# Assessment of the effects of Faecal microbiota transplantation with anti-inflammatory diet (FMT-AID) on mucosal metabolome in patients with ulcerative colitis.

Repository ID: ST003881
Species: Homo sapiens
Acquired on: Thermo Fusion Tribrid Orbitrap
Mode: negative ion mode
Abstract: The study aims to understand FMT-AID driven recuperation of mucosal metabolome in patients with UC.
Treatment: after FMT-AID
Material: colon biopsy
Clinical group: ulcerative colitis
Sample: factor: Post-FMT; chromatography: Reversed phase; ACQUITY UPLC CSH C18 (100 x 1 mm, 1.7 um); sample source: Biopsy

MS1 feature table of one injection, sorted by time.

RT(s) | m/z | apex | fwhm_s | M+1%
471 | 456.1777 | 1.1e5 | 11 | 23
471 | 138.0195 | 9.5e4 | 9 | -
471 | 276.0490 | 7.0e4 | 32 | -
471 | 364.1879 | 5.0e4 | 14 | -
471 | 334.1872 | 3.2e4 | 7 | -
471 | 458.1933 | 2.3e4 | 9 | -
471 | 528.7109 | 2.0e4 | 16 | -
471 | 299.1290 | 1.9e4 | 9 | -
471 | 397.2459 | 1.9e4 | 9 | -
471 | 489.2357 | 1.7e4 | 7 | -
471 | 270.0957 | 1.6e4 | 7 | -
471 | 470.1934 | 1.4e4 | 9 | -
471 | 418.1656 | 1.4e4 | 7 | -
471 | 237.0518 | 1.3e4 | 39 | -
471 | 196.0252 | 1.1e4 | 11 | -
471 | 209.0590 | 1.0e4 | 18 | -
472 | 632.3781 | 5.8e4 | 7 | -
472 | 663.3364 | 5.5e4 | 7 | -
472 | 265.1058 | 4.6e4 | 9 | -
472 | 454.2673 | 2.7e4 | 9 | -
472 | 222.0408 | 2.6e4 | 66 | -
472 | 157.0869 | 2.4e4 | 36 | -
472 | 293.0393 | 2.3e4 | 28 | -
472 | 340.1880 | 2.2e4 | 9 | -
472 | 442.2672 | 2.1e4 | 9 | -
472 | 457.2670 | 1.9e4 | 7 | -
472 | 338.0196 | 1.5e4 | 37 | -
472 | 245.1032 | 1.2e4 | 39 | -
472 | 344.0362 | 1.2e4 | 20 | -
472 | 247.1552 | 1.1e4 | 7 | -
474 | 443.2876 | 6.9e4 | 9 | -
474 | 546.1884 | 4.4e4 | 9 | -
474 | 334.1775 | 3.3e4 | 7 | -
474 | 243.0875 | 2.1e4 | 14 | -
474 | 182.9887 | 1.4e4 | 83 | -
474 | 248.0566 | 1.2e4 | 48 | -
474 | 299.0409 | 1.2e4 | 7 | -
474 | 91.0284 | 1.0e4 | 21 | -
476 | 364.1403 | 9.8e4 | 7 | -
476 | 337.1214 | 7.1e4 | 7 | -
476 | 433.0962 | 3.7e4 | 7 | -
476 | 415.1375 | 2.9e4 | 7 | -
476 | 374.2123 | 2.1e4 | 7 | -
476 | 369.1320 | 2.0e4 | 7 | -
476 | 130.0589 | 1.8e4 | 133 | -
476 | 376.2244 | 1.6e4 | 16 | -
476 | 244.0650 | 1.2e4 | 14 | -
476 | 254.9391 | 1.1e4 | 55 | -
476 | 273.0519 | 1.0e4 | 43 | -
476 | 255.1352 | 1.0e4 | 14 | -
478 | 504.2829 | 1.2e5 | 7 | 22
478 | 259.0249 | 1.1e5 | 7 | -
478 | 248.0929 | 1.0e5 | 12 | 14
478 | 149.0243 | 8.8e4 | 18 | 11
478 | 181.0506 | 5.5e4 | 18 | -
478 | 470.2621 | 3.3e4 | 7 | -
478 | 286.0723 | 2.9e4 | 16 | -
478 | 271.0677 | 2.8e4 | 7 | -
478 | 274.1120 | 2.6e4 | 7 | -
478 | 557.3309 | 1.2e4 | 7 | -
478 | 177.9569 | 1.0e4 | 85 | -
480 | 236.0929 | 1.4e5 | 9 | 16
480 | 376.1039 | 9.1e4 | 7 | 20
480 | 383.1114 | 5.8e4 | 7 | -
480 | 445.0599 | 5.1e4 | 7 | -
480 | 327.1022 | 4.7e4 | 7 | -
480 | 269.0206 | 3.9e4 | 60 | -
480 | 359.1138 | 3.7e4 | 7 | -
480 | 613.3207 | 3.6e4 | 7 | -
480 | 175.0975 | 2.5e4 | 14 | -
480 | 229.1082 | 2.2e4 | 21 | -
480 | 351.0821 | 2.0e4 | 7 | -
480 | 378.1194 | 1.9e4 | 16 | -
480 | 181.0141 | 1.5e4 | 76 | -
480 | 429.2720 | 1.2e4 | 11 | -
480 | 439.2927 | 1.0e4 | 9 | -
480 | 321.0729 | 1.0e4 | 30 | -
480 | 188.9864 | 1.0e4 | 96 | -
481 | 515.2836 | 1.4e5 | 9 | 22
481 | 127.0763 | 7.2e4 | 12 | -
481 | 280.0617 | 5.5e4 | 16 | 18
481 | 305.1509 | 3.7e4 | 9 | -
481 | 343.1191 | 3.4e4 | 7 | -
481 | 239.0536 | 2.3e4 | 11 | -
481 | 316.0829 | 1.5e4 | 37 | -
481 | 353.0779 | 1.0e4 | 23 | -
483 | 186.1135 | 1.0e5 | 18 | 10
483 | 227.0926 | 7.4e4 | 11 | -
483 | 541.1751 | 3.3e4 | 7 | -
483 | 168.0302 | 3.1e4 | 25 | -
483 | 327.0876 | 3.0e4 | 16 | -
483 | 364.1251 | 2.7e4 | 172 | -
483 | 269.1033 | 2.4e4 | 14 | -
483 | 221.0819 | 2.2e4 | 11 | -
483 | 424.1549 | 1.6e4 | 7 | -
483 | 135.0450 | 1.5e4 | 94 | -
483 | 353.0991 | 1.4e4 | 57 | -
483 | 280.9385 | 1.2e4 | 101 | -
483 | 331.1187 | 1.2e4 | 7 | -
483 | 215.1289 | 1.1e4 | 32 | -
